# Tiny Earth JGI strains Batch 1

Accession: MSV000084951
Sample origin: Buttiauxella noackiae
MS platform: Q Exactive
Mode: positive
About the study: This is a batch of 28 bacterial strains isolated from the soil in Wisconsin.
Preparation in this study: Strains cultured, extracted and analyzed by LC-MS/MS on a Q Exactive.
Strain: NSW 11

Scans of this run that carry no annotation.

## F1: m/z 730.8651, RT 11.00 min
pk 70.0671 100, pk 71.0705 4, pk 72.0827 12, pk 84.0466 5, pk 86.0986 6, pk 98.0624 10, pk 110.0737 4, pk 120.0833 17
pk 217.1374 8, pk 229.1586 4

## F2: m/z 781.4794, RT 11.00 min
pk 70.0671 100, pk 72.0828 10, pk 84.0466 7, pk 86.0986 10, pk 110.0737 8, pk 115.0891 5, pk 120.0833 13, pk 183.1528 6
pk 226.1228 5, pk 229.1589 9

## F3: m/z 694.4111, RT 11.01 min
pk 70.0672 100, pk 72.0828 13, pk 84.0466 5, pk 86.0986 8, pk 98.0624 10, pk 110.0737 5, pk 120.0833 19, pk 217.1376 9
pk 229.1588 7, pk 245.1328 5

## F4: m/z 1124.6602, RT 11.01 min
pk 120.0835 55, pk 155.0847 67, pk 183.1531 85, pk 217.1380 58, pk 229.1593 72, pk 230.1181 62, pk 245.1333 50, pk 337.2300 100
pk 365.2254 66, pk 594.3360 47

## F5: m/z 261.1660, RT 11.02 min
pk 70.0673 100, pk 72.0829 49, pk 86.0987 53, pk 116.0733 22, pk 120.0835 36, pk 132.1048 13, pk 171.1528 18, pk 195.1420 13
pk 229.1592 26, pk 230.1180 30

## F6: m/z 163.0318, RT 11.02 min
pk 70.0672 76, pk 72.0829 54, pk 86.0987 59, pk 98.9778 100, pk 109.1037 27, pk 116.0732 25, pk 120.0834 30, pk 132.1046 19
pk 139.0782 13, pk 149.1355 16

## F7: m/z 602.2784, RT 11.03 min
pk 70.0672 100, pk 72.0828 20, pk 84.0466 5, pk 86.0986 10, pk 98.0624 7, pk 120.0834 18, pk 136.0784 5, pk 217.1377 8
pk 229.1589 10, pk 230.1178 9

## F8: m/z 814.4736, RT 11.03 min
pk 70.0671 100, pk 72.0827 12, pk 86.0986 12, pk 110.0737 7, pk 120.0833 15, pk 183.1527 8, pk 217.1376 8, pk 226.1227 8
pk 227.1068 8, pk 229.1588 9

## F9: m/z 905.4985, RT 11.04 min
pk 70.0672 100, pk 72.0828 9, pk 86.0986 11, pk 120.0834 19, pk 155.0846 12, pk 183.1529 12, pk 217.1378 13, pk 227.1070 12
pk 229.1590 12, pk 245.1330 8

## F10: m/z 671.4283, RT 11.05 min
pk 70.0675 100, pk 72.0831 12, pk 86.0990 10, pk 120.0839 19, pk 217.1386 11, pk 229.1599 13, pk 230.1188 9, pk 245.1339 8
pk 473.2863 26, pk 474.2893 7

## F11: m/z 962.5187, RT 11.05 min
pk 70.0672 100, pk 86.0986 10, pk 120.0834 21, pk 155.0845 17, pk 183.1528 15, pk 217.1377 17, pk 227.1070 15, pk 229.1590 20
pk 245.1330 12, pk 337.2295 10

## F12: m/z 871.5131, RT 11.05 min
pk 70.0672 100, pk 72.0829 10, pk 86.0987 14, pk 120.0835 19, pk 155.0847 10, pk 183.1530 11, pk 217.1379 14, pk 227.1072 12
pk 229.1592 16, pk 245.1332 10
